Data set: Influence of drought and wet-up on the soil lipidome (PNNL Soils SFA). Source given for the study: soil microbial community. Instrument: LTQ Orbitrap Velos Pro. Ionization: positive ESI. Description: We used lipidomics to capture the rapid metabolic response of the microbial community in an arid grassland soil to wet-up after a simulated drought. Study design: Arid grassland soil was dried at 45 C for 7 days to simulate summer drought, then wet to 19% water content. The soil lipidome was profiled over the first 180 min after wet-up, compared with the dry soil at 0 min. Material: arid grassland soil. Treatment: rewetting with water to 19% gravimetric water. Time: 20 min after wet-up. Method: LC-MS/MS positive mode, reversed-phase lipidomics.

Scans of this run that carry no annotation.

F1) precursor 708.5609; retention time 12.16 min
MZ | 690.601 | 691.549 | 663.527 | 672.589 | 640.416 | 652.451 | 689.622 | 673.651 | 346.216 | 650.564
RelativeIntensity | 100 | 18 | 17 | 13 | 9 | 8 | 7 | 6 | 6 | 5

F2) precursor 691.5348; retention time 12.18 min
MZ | 578.454 | 245.110 | 560.392 | 358.230 | 447.330 | 577.521 | 673.549 | 663.521 | 227.111 | 465.448
RelativeIntensity | 100 | 16 | 15 | 10 | 9 | 5 | 5 | 4 | 3 | 2

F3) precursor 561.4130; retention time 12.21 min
MZ | 177.014 | 543.434 | 144.970 | 493.364 | 542.371
RelativeIntensity | 100 | 26 | 11 | 3 | 3

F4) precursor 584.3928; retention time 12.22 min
MZ | 567.380 | 499.212 | 411.208 | 566.511 | 461.323 | 393.223 | 479.279 | 549.392 | 565.508 | 443.326
RelativeIntensity | 100 | 69 | 38 | 37 | 29 | 24 | 22 | 13 | 11 | 11

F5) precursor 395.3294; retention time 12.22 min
MZ | 395.333 | 377.319 | 311.236 | 159.116 | 293.226 | 147.117 | 145.101 | 269.225 | 307.241 | 251.178
RelativeIntensity | 100 | 17 | 11 | 6 | 5 | 4 | 4 | 4 | 3 | 3

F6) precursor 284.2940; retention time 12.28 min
MZ | 267.255 | 266.174 | 249.248 | 248.145 | 227.222 | 257.163 | 178.151 | 125.001 | 200.209 | 142.124
RelativeIntensity | 100 | 96 | 42 | 41 | 12 | 8 | 8 | 8 | 7 | 7

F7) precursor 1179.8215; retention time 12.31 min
MZ | 1161.810 | 1103.886 | 1147.823 | 1162.834 | 1143.793 | 1121.889 | 1121.108 | 1111.795 | 1135.882 | 760.560
RelativeIntensity | 100 | 14 | 13 | 13 | 11 | 8 | 7 | 7 | 6 | 6

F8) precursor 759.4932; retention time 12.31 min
MZ | 485.279 | 741.608 | 257.204 | 553.304 | 701.599 | 349.274 | 683.610 | 740.660 | 665.633 | 275.248
RelativeIntensity | 100 | 30 | 29 | 23 | 21 | 14 | 8 | 7 | 6 | 6

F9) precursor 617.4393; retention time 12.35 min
MZ | 176.959 | 599.393 | 144.950 | 617.436 | 250.987 | 543.389 | 549.306 | 423.351
RelativeIntensity | 100 | 18 | 15 | 13 | 5 | 4 | 3 | 2

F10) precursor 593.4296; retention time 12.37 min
MZ | 535.318 | 575.468 | 574.464 | 525.267 | 557.506 | 467.296 | 533.399 | 576.436
RelativeIntensity | 100 | 43 | 6 | 5 | 4 | 3 | 2 | 2

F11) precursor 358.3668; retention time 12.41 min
MZ | 340.285 | 302.190 | 235.078 | 227.116 | 326.331 | 275.114 | 322.295 | 190.179 | 147.068 | 261.032
RelativeIntensity | 100 | 13 | 13 | 11 | 10 | 10 | 8 | 7 | 7 | 6

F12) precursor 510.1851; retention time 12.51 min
MZ | 461.068 | 237.034 | 239.016 | 238.011 | 461.751
RelativeIntensity | 100 | 12 | 11 | 5 | 3

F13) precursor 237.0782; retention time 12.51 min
MZ | 219.053 | 201.042 | 209.060 | 177.229 | 163.124 | 223.141 | 181.163 | 207.165 | 146.939 | 154.980
RelativeIntensity | 100 | 18 | 14 | 7 | 5 | 5 | 5 | 4 | 4 | 4

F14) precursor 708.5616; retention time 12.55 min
MZ | 690.633 | 691.578 | 689.806 | 663.497 | 650.535 | 672.699 | 640.537 | 673.663 | 652.434 | 649.704
RelativeIntensity | 100 | 22 | 18 | 13 | 11 | 11 | 9 | 6 | 5 | 4

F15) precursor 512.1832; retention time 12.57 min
MZ | 239.075 | 237.078 | 238.079 | 240.076 | 241.072 | 313.092 | 315.087
RelativeIntensity | 100 | 49 | 34 | 27 | 22 | 3 | 2

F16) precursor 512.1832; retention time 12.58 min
MZ | 463.148 | 239.057 | 462.402 | 237.030 | 241.079 | 240.066 | 238.042 | 494.418 | 461.157
RelativeIntensity | 100 | 13 | 12 | 5 | 5 | 4 | 4 | 3 | 2

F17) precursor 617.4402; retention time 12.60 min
MZ | 177.009 | 144.994 | 251.036 | 599.519 | 543.457 | 549.382 | 423.422
RelativeIntensity | 100 | 12 | 10 | 7 | 4 | 3 | 3

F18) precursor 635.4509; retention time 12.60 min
MZ | 617.478 | 567.305 | 618.451 | 511.359 | 599.642 | 577.603 | 549.323 | 579.382 | 499.339 | 495.461
RelativeIntensity | 100 | 42 | 29 | 11 | 10 | 9 | 8 | 7 | 6 | 4

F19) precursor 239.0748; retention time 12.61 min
MZ | 220.982 | 203.174 | 125.033 | 153.181 | 208.975 | 197.062 | 157.117 | 200.027 | 131.072 | 108.973
RelativeIntensity | 100 | 23 | 19 | 17 | 17 | 14 | 8 | 6 | 6 | 5

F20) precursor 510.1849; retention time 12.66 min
MZ | 237.079 | 239.075 | 238.079 | 313.094
RelativeIntensity | 100 | 77 | 35 | 2

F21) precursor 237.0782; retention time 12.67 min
MZ | 219.190 | 195.150 | 134.937 | 181.212 | 149.078 | 193.149 | 89.096
RelativeIntensity | 100 | 25 | 18 | 17 | 13 | 7 | 5

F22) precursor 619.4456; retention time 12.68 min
MZ | 177.054 | 178.057 | 619.446 | 179.059 | 145.028 | 146.031 | 195.065
RelativeIntensity | 100 | 65 | 51 | 18 | 7 | 4 | 2

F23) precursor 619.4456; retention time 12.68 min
MZ | 177.033 | 178.031 | 601.515 | 179.026 | 144.993 | 252.070 | 251.079 | 145.983 | 545.457 | 253.100
RelativeIntensity | 100 | 60 | 39 | 23 | 14 | 13 | 12 | 8 | 5 | 5

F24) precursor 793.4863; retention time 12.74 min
MZ | 617.468 | 775.622 | 176.935 | 311.036 | 719.460 | 669.445 | 757.578 | 352.977 | 659.573 | 733.490
RelativeIntensity | 100 | 84 | 81 | 33 | 15 | 11 | 11 | 10 | 10 | 10

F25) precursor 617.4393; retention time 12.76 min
MZ | 176.987 | 144.952 | 251.075 | 599.459 | 543.426 | 423.446
RelativeIntensity | 100 | 13 | 9 | 5 | 4 | 3

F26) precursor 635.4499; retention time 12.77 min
MZ | 617.505 | 618.528 | 567.500 | 599.525 | 511.478 | 577.514 | 549.478 | 579.509 | 591.739 | 547.526
RelativeIntensity | 100 | 19 | 17 | 10 | 9 | 7 | 4 | 4 | 4 | 3

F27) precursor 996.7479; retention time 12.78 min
MZ | 978.774 | 979.714 | 978.010 | 960.726 | 961.716 | 718.283 | 964.912 | 927.801 | 928.777 | 952.700
RelativeIntensity | 100 | 28 | 27 | 19 | 14 | 9 | 9 | 6 | 6 | 6

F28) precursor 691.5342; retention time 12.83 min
MZ | 578.428 | 673.570 | 592.398 | 560.399 | 672.840 | 231.080 | 461.349 | 344.250 | 574.528 | 663.553
RelativeIntensity | 100 | 39 | 34 | 17 | 11 | 10 | 10 | 9 | 6 | 6

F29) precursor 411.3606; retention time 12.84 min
MZ | 393.334 | 411.363 | 289.101 | 355.187 | 392.357 | 341.248 | 327.217 | 271.199 | 394.397 | 383.280
RelativeIntensity | 100 | 45 | 37 | 20 | 10 | 9 | 8 | 7 | 7 | 6

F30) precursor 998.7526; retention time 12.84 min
MZ | 980.746 | 979.971 | 981.657 | 966.764 | 962.775 | 940.772 | 930.657 | 954.884 | 970.783 | 720.395
RelativeIntensity | 100 | 35 | 21 | 18 | 17 | 12 | 10 | 8 | 6 | 6

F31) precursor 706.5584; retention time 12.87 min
MZ | 688.619 | 687.699 | 670.569 | 689.521 | 669.622 | 593.546 | 427.397 | 671.671 | 638.561 | 452.452
RelativeIntensity | 100 | 74 | 11 | 8 | 8 | 7 | 6 | 5 | 5 | 4

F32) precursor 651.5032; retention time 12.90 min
MZ | 538.359 | 449.336 | 520.356 | 633.430 | 316.173 | 203.046 | 623.456 | 539.024
RelativeIntensity | 100 | 27 | 16 | 10 | 8 | 8 | 4 | 2

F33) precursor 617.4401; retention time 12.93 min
MZ | 177.030 | 599.510 | 144.971 | 549.386 | 251.070 | 543.427 | 581.407 | 423.352 | 493.441 | 561.447
RelativeIntensity | 100 | 27 | 13 | 10 | 9 | 4 | 3 | 2 | 2 | 2

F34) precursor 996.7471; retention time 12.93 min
MZ | 978.734 | 996.747 | 979.605 | 965.659 | 964.528 | 961.735 | 960.751 | 977.956 | 928.667 | 910.543
RelativeIntensity | 100 | 66 | 39 | 23 | 18 | 17 | 14 | 13 | 11 | 8

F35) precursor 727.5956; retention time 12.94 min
MZ | 646.562 | 709.627 | 606.531 | 678.604 | 708.693 | 250.183 | 628.579 | 372.320 | 498.469 | 710.647
RelativeIntensity | 100 | 45 | 20 | 19 | 15 | 14 | 12 | 11 | 8 | 7

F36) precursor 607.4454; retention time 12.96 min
MZ | 549.414 | 589.466 | 548.789 | 588.509 | 481.340
RelativeIntensity | 100 | 16 | 13 | 3 | 3

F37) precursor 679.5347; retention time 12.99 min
MZ | 566.440 | 548.447 | 245.142 | 661.577 | 358.249 | 435.344 | 651.548 | 679.533 | 227.130 | 580.592
RelativeIntensity | 100 | 15 | 15 | 11 | 10 | 7 | 3 | 3 | 3 | 2

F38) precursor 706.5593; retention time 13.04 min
MZ | 688.565 | 593.493 | 687.562 | 689.635 | 592.545 | 670.536 | 671.659 | 452.388 | 575.595 | 678.493
RelativeIntensity | 100 | 45 | 32 | 19 | 18 | 13 | 11 | 7 | 6 | 6

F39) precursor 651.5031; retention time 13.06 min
MZ | 538.408 | 449.335 | 633.455 | 520.406 | 583.261 | 203.049 | 316.164 | 537.466 | 623.482 | 615.443
RelativeIntensity | 100 | 29 | 20 | 15 | 10 | 9 | 9 | 6 | 4 | 2

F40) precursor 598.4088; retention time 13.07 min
MZ | 580.541 | 581.407 | 513.328 | 332.235 | 579.500 | 461.363 | 411.257 | 479.347 | 393.190 | 516.527
RelativeIntensity | 100 | 52 | 43 | 21 | 20 | 15 | 14 | 11 | 10 | 9

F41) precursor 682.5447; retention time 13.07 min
MZ | 646.631 | 382.387 | 381.383 | 365.362 | 100.111 | 364.357 | 664.579 | 357.310 | 123.117 | 95.085
RelativeIntensity | 100 | 45 | 35 | 11 | 10 | 9 | 6 | 5 | 4 | 4

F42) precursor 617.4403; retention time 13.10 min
MZ | 176.976 | 599.397 | 144.951 | 549.367 | 251.022 | 581.412 | 543.391 | 423.324 | 493.396 | 600.257
RelativeIntensity | 100 | 39 | 13 | 12 | 11 | 5 | 4 | 4 | 3 | 3

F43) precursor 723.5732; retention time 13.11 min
MZ | 705.617 | 704.777 | 706.542 | 665.558 | 687.654 | 677.567 | 655.435 | 678.641 | 686.778 | 695.700
RelativeIntensity | 100 | 22 | 12 | 10 | 10 | 4 | 4 | 4 | 3 | 3

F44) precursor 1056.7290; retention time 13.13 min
MZ | 661.398 | 643.410 | 1038.742 | 592.366 | 625.403 | 675.394 | 891.606 | 1039.743 | 662.236 | 679.436
RelativeIntensity | 100 | 42 | 39 | 7 | 5 | 4 | 4 | 3 | 3 | 3

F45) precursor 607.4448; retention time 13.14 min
MZ | 549.351 | 589.451 | 607.447 | 588.462 | 551.373 | 590.364 | 571.499 | 565.587 | 560.480 | 561.523
RelativeIntensity | 100 | 73 | 31 | 24 | 11 | 5 | 4 | 4 | 4 | 4

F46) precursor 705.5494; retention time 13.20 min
MZ | 592.489 | 687.623 | 574.507 | 245.161 | 358.270 | 461.421 | 686.797 | 677.532 | 669.610 | 564.586
RelativeIntensity | 100 | 18 | 14 | 14 | 9 | 8 | 5 | 4 | 3 | 3

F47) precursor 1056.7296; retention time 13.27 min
MZ | 661.423 | 643.407 | 1038.805 | 592.408 | 647.528 | 1039.822 | 891.742 | 625.422 | 1038.170 | 1021.000
RelativeIntensity | 100 | 43 | 39 | 7 | 5 | 5 | 4 | 4 | 4 | 4

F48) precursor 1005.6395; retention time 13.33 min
MZ | 892.556 | 555.350 | 987.732 | 779.485 | 977.694 | 614.439 | 874.600 | 761.658 | 632.475 | 987.079
RelativeIntensity | 100 | 31 | 20 | 14 | 13 | 9 | 9 | 8 | 6 | 5

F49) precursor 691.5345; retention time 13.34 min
MZ | 592.511 | 673.545 | 385.396 | 574.445 | 578.509 | 591.907 | 475.398 | 217.089 | 672.592 | 330.245
RelativeIntensity | 100 | 35 | 20 | 14 | 11 | 11 | 10 | 9 | 8 | 8

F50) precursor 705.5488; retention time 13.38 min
MZ | 592.464 | 687.588 | 245.121 | 574.527 | 686.716 | 461.380 | 358.237 | 669.651 | 677.606 | 591.297
RelativeIntensity | 100 | 33 | 16 | 13 | 11 | 11 | 10 | 4 | 4 | 4

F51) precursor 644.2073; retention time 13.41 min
MZ | 595.030 | 626.526 | 373.079 | 625.474 | 357.041 | 371.074 | 447.206 | 609.265 | 372.078 | 355.123
RelativeIntensity | 100 | 31 | 29 | 19 | 18 | 17 | 16 | 15 | 13 | 11

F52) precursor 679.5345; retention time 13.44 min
MZ | 580.482 | 562.489 | 231.131 | 344.229 | 449.427 | 661.582 | 651.543 | 566.506 | 679.540 | 581.090
RelativeIntensity | 100 | 14 | 12 | 9 | 8 | 7 | 5 | 4 | 3 | 3

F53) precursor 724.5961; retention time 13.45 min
MZ | 679.502 | 706.652 | 705.721 | 676.668 | 231.121 | 677.658 | 680.239 | 688.658 | 707.627
RelativeIntensity | 100 | 20 | 9 | 4 | 4 | 4 | 3 | 2 | 2

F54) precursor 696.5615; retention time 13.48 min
MZ | 678.566 | 679.481 | 660.608 | 640.395 | 680.389 | 612.366 | 661.586 | 638.529 | 594.651 | 641.459
RelativeIntensity | 100 | 11 | 10 | 9 | 7 | 4 | 3 | 3 | 2 | 2

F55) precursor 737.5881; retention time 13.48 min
MZ | 719.604 | 718.651 | 679.523 | 701.649 | 692.633 | 720.460 | 691.649 | 669.403 | 677.584 | 702.619
RelativeIntensity | 100 | 36 | 24 | 14 | 10 | 10 | 9 | 5 | 4 | 3

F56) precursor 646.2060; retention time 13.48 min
MZ | 596.991 | 628.591 | 627.581 | 373.102 | 610.955 | 357.065 | 381.432 | 375.082 | 449.152 | 359.136
RelativeIntensity | 100 | 68 | 26 | 26 | 21 | 17 | 15 | 12 | 10 | 9

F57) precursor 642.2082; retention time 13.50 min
MZ | 355.069 | 237.079 | 281.050 | 341.017 | 266.997 | 285.007 | 223.062 | 299.059 | 371.103 | 359.027
RelativeIntensity | 100 | 46 | 27 | 20 | 20 | 14 | 13 | 10 | 10 | 8

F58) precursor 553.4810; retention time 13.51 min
MZ | 535.526 | 461.468 | 536.459 | 534.672 | 485.360
RelativeIntensity | 100 | 51 | 29 | 5 | 4

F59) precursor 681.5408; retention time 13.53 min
MZ | 451.379 | 450.376 | 645.628 | 423.385 | 422.381 | 403.149 | 449.373 | 381.384 | 421.378 | 231.170
RelativeIntensity | 100 | 84 | 83 | 44 | 43 | 32 | 28 | 17 | 17 | 9

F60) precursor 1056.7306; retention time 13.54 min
MZ | 661.428 | 643.416 | 1038.780 | 592.433 | 625.451 | 891.762 | 873.803 | 1039.671 | 662.154 | 679.503
RelativeIntensity | 100 | 37 | 30 | 5 | 4 | 4 | 3 | 3 | 2 | 2

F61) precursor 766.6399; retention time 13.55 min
MZ | 748.644 | 679.545 | 749.570 | 747.805 | 708.629 | 730.645 | 731.691 | 231.229 | 721.701 | 690.678
RelativeIntensity | 100 | 91 | 38 | 22 | 20 | 7 | 7 | 5 | 4 | 4

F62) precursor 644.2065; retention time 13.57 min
MZ | 595.091 | 626.494 | 373.118 | 357.007 | 447.227 | 625.588 | 371.025 | 609.272 | 355.092 | 372.090
RelativeIntensity | 100 | 43 | 35 | 26 | 22 | 21 | 20 | 14 | 14 | 13

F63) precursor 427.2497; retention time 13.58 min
MZ | 427.250 | 247.063 | 179.001 | 194.995 | 263.058 | 261.079 | 265.073 | 279.089 | 329.141 | 210.990
RelativeIntensity | 100 | 25 | 21 | 15 | 13 | 9 | 8 | 5 | 5 | 5

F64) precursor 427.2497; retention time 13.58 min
MZ | 261.003 | 329.081 | 246.986 | 178.951 | 409.267 | 194.912 | 263.010 | 427.255 | 276.989 | 279.073
RelativeIntensity | 100 | 100 | 82 | 53 | 37 | 15 | 15 | 14 | 13 | 12

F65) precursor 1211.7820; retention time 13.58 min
MZ | 1083.710 | 936.613 | 1193.974 | 826.620 | 823.630 | 713.439 | 676.597 | 1083.093 | 1179.785 | 1175.879
RelativeIntensity | 100 | 83 | 67 | 40 | 21 | 18 | 14 | 14 | 12 | 10

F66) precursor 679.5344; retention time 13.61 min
MZ | 566.475 | 580.434 | 231.120 | 548.414 | 344.245 | 449.378 | 562.487 | 565.492 | 651.586 | 661.496
RelativeIntensity | 100 | 62 | 18 | 16 | 14 | 14 | 9 | 5 | 5 | 4

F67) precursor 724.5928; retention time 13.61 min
MZ | 231.170 | 449.373 | 421.378 | 185.164 | 466.399 | 213.159 | 467.383 | 132.101 | 199.180 | 227.175
RelativeIntensity | 100 | 96 | 44 | 20 | 15 | 15 | 13 | 10 | 10 | 10

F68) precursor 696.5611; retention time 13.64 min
MZ | 678.519 | 679.428 | 696.552 | 660.618 | 419.251 | 661.652 | 637.535 | 664.446 | 638.467
RelativeIntensity | 100 | 18 | 12 | 10 | 3 | 3 | 3 | 2 | 2

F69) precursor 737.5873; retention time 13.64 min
MZ | 719.555 | 737.595 | 679.667 | 718.610 | 701.572 | 720.611 | 669.491 | 678.997 | 705.558 | 702.743
RelativeIntensity | 100 | 40 | 33 | 25 | 15 | 13 | 6 | 6 | 4 | 4

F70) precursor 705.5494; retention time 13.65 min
MZ | 592.450 | 606.463 | 687.600 | 574.448 | 245.140 | 461.446 | 358.282 | 686.775 | 588.529 | 231.131
RelativeIntensity | 100 | 78 | 37 | 20 | 15 | 12 | 12 | 11 | 10 | 8

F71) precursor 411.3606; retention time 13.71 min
MZ | 411.364 | 393.345 | 157.137 | 275.239 | 163.077 | 341.316 | 355.243 | 394.418 | 383.388 | 271.144
RelativeIntensity | 100 | 90 | 7 | 7 | 6 | 6 | 6 | 5 | 5 | 5

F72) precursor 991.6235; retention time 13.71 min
MZ | 920.571 | 513.276 | 963.665 | 973.701 | 789.473 | 642.431 | 902.616 | 807.562 | 424.214 | 660.461
RelativeIntensity | 100 | 87 | 46 | 42 | 33 | 27 | 26 | 23 | 16 | 15

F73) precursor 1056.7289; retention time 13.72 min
MZ | 661.422 | 1038.752 | 647.412 | 643.436 | 629.373 | 891.726 | 592.506 | 1039.805 | 578.393 | 662.139
RelativeIntensity | 100 | 52 | 45 | 34 | 16 | 6 | 5 | 4 | 4 | 3

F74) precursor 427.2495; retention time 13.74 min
MZ | 427.250 | 247.063 | 179.001 | 194.996 | 263.058 | 261.079 | 265.073 | 279.089 | 329.141 | 210.991
RelativeIntensity | 100 | 24 | 19 | 14 | 12 | 10 | 8 | 5 | 5 | 5

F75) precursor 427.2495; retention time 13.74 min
MZ | 329.060 | 260.964 | 246.983 | 178.910 | 409.394 | 222.997 | 343.172 | 263.100 | 279.074 | 195.022
RelativeIntensity | 100 | 88 | 78 | 50 | 42 | 18 | 15 | 15 | 14 | 14

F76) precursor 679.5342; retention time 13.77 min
MZ | 566.431 | 580.455 | 231.104 | 548.418 | 344.213 | 449.343 | 661.556 | 562.461 | 651.510 | 567.152
RelativeIntensity | 100 | 48 | 17 | 14 | 12 | 12 | 11 | 6 | 5 | 3

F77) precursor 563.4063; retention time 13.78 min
MZ | 495.359 | 545.489 | 427.334 | 439.293 | 371.245 | 341.246 | 544.718 | 465.412 | 493.374 | 496.045
RelativeIntensity | 100 | 19 | 13 | 12 | 9 | 7 | 5 | 3 | 3 | 3

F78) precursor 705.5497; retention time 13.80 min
MZ | 592.429 | 606.455 | 574.442 | 231.115 | 475.392 | 687.583 | 344.211 | 588.568 | 677.565 | 493.380
RelativeIntensity | 100 | 40 | 14 | 13 | 13 | 11 | 11 | 7 | 5 | 3

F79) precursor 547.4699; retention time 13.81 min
MZ | 529.409 | 547.467 | 237.149 | 479.258 | 530.351 | 293.161 | 528.450 | 219.105 | 473.508 | 491.388
RelativeIntensity | 100 | 81 | 63 | 53 | 32 | 21 | 17 | 14 | 14 | 13

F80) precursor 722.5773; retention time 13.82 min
MZ | 704.593 | 705.529 | 703.654 | 654.399 | 409.375 | 686.617 | 620.239 | 664.605 | 687.613 | 666.472
RelativeIntensity | 100 | 42 | 17 | 14 | 11 | 9 | 7 | 6 | 6 | 4

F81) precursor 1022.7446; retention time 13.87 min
MZ | 609.394 | 465.366 | 550.454 | 591.385 | 368.351 | 296.197 | 578.450 | 496.313 | 478.299 | 427.289
RelativeIntensity | 100 | 90 | 87 | 52 | 49 | 46 | 45 | 40 | 36 | 34

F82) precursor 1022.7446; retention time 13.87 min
MZ | 627.403 | 609.402 | 1004.721 | 558.396 | 891.780 | 591.430 | 986.816 | 628.133 | 873.675 | 645.501
RelativeIntensity | 100 | 31 | 30 | 5 | 5 | 3 | 2 | 2 | 2 | 2

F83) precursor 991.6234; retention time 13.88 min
MZ | 920.613 | 513.285 | 973.671 | 963.698 | 789.502 | 902.628 | 642.506 | 807.544 | 660.465 | 424.211
RelativeIntensity | 100 | 86 | 56 | 47 | 36 | 29 | 26 | 26 | 17 | 15

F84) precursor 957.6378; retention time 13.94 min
MZ | 886.630 | 479.322 | 929.729 | 939.688 | 755.539 | 773.535 | 868.704 | 642.456 | 660.551 | 390.201
RelativeIntensity | 100 | 80 | 41 | 41 | 29 | 28 | 22 | 20 | 16 | 11

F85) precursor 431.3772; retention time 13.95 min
MZ | 413.373 | 395.363 | 412.422 | 385.384 | 393.357 | 411.350 | 394.383 | 176.073 | 175.129 | 297.313
RelativeIntensity | 100 | 44 | 9 | 5 | 4 | 4 | 4 | 3 | 3 | 3

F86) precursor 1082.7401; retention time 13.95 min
MZ | 661.457 | 643.427 | 1064.879 | 1024.832 | 647.460 | 592.501 | 629.491 | 917.827 | 625.564 | 1024.007
RelativeIntensity | 100 | 39 | 37 | 34 | 9 | 6 | 5 | 5 | 4 | 4

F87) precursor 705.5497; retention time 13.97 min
MZ | 592.482 | 606.427 | 687.599 | 574.466 | 475.414 | 231.111 | 344.272 | 686.800 | 677.578 | 588.556
RelativeIntensity | 100 | 30 | 30 | 17 | 12 | 11 | 9 | 9 | 5 | 4

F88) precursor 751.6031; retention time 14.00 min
MZ | 474.380 | 184.073 | 449.371 | 512.358 | 475.379 | 245.185 | 513.359 | 421.375 | 236.150 | 199.181
RelativeIntensity | 100 | 79 | 66 | 61 | 58 | 58 | 32 | 29 | 25 | 24

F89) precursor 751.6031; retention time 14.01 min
MZ | 733.691 | 693.605 | 706.728 | 474.459 | 715.688 | 705.797 | 732.651 | 734.478 | 692.984 | 512.449
RelativeIntensity | 100 | 84 | 32 | 17 | 12 | 12 | 11 | 10 | 10 | 8

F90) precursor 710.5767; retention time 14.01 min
MZ | 692.610 | 693.498 | 516.515 | 674.590 | 513.435 | 530.604 | 675.607 | 548.608 | 665.499 | 534.582
RelativeIntensity | 100 | 15 | 10 | 9 | 6 | 5 | 4 | 3 | 2 | 2

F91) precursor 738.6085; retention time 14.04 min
MZ | 449.372 | 245.185 | 421.378 | 199.180 | 227.175 | 467.383 | 534.461 | 200.164 | 466.399 | 132.101
RelativeIntensity | 100 | 93 | 49 | 31 | 21 | 17 | 16 | 14 | 14 | 13

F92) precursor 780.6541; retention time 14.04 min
MZ | 693.515 | 762.585 | 409.326 | 722.602 | 763.645 | 744.667 | 351.318 | 245.172 | 352.261 | 748.644
RelativeIntensity | 100 | 84 | 32 | 16 | 8 | 6 | 6 | 4 | 4 | 3

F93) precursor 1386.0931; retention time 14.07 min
MZ | 693.561 | 1367.961 | 1368.962 | 449.427 | 580.528 | 1350.242 | 1353.571 | 421.426 | 665.704 | 1313.779
RelativeIntensity | 100 | 24 | 12 | 10 | 9 | 7 | 5 | 5 | 5 | 3

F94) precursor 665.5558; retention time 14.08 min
MZ | 421.378 | 200.164 | 384.325 | 466.399 | 154.159 | 267.242 | 313.248 | 449.372 | 199.180 | 534.460
RelativeIntensity | 100 | 47 | 28 | 17 | 17 | 10 | 10 | 7 | 4 | 3

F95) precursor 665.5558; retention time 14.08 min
MZ | 466.384 | 647.481 | 534.490 | 401.322 | 384.264 | 609.367 | 552.452 | 648.551 | 200.081 | 580.468
RelativeIntensity | 100 | 64 | 38 | 26 | 14 | 13 | 11 | 11 | 11 | 11

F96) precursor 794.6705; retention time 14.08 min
MZ | 776.681 | 748.737 | 693.700 | 758.755 | 777.673 | 736.730 | 759.750 | 762.590 | 750.720 | 734.620
RelativeIntensity | 100 | 16 | 14 | 9 | 7 | 4 | 4 | 4 | 3 | 3

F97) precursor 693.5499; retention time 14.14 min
MZ | 580.417 | 562.501 | 245.153 | 358.234 | 449.370 | 665.579 | 675.539 | 581.178 | 227.108 | 467.393
RelativeIntensity | 100 | 14 | 13 | 9 | 8 | 3 | 3 | 2 | 2 | 2

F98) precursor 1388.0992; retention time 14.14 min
MZ | 1369.994 | 694.609 | 693.571 | 695.643 | 1355.780 | 1351.755 | 581.538 | 1370.883 | 580.540 | 1319.807
RelativeIntensity | 100 | 76 | 67 | 41 | 19 | 16 | 16 | 15 | 15 | 14

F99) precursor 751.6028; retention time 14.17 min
MZ | 693.556 | 733.567 | 751.597 | 706.668 | 734.587 | 715.733 | 705.798 | 679.648 | 691.578 | 625.430
RelativeIntensity | 100 | 76 | 50 | 14 | 8 | 8 | 4 | 4 | 3 | 3

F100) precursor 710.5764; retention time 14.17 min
MZ | 692.567 | 693.590 | 674.552 | 516.441 | 665.529 | 656.625 | 675.639 | 650.532 | 694.654 | 513.406
RelativeIntensity | 100 | 30 | 11 | 6 | 4 | 3 | 3 | 2 | 2 | 2
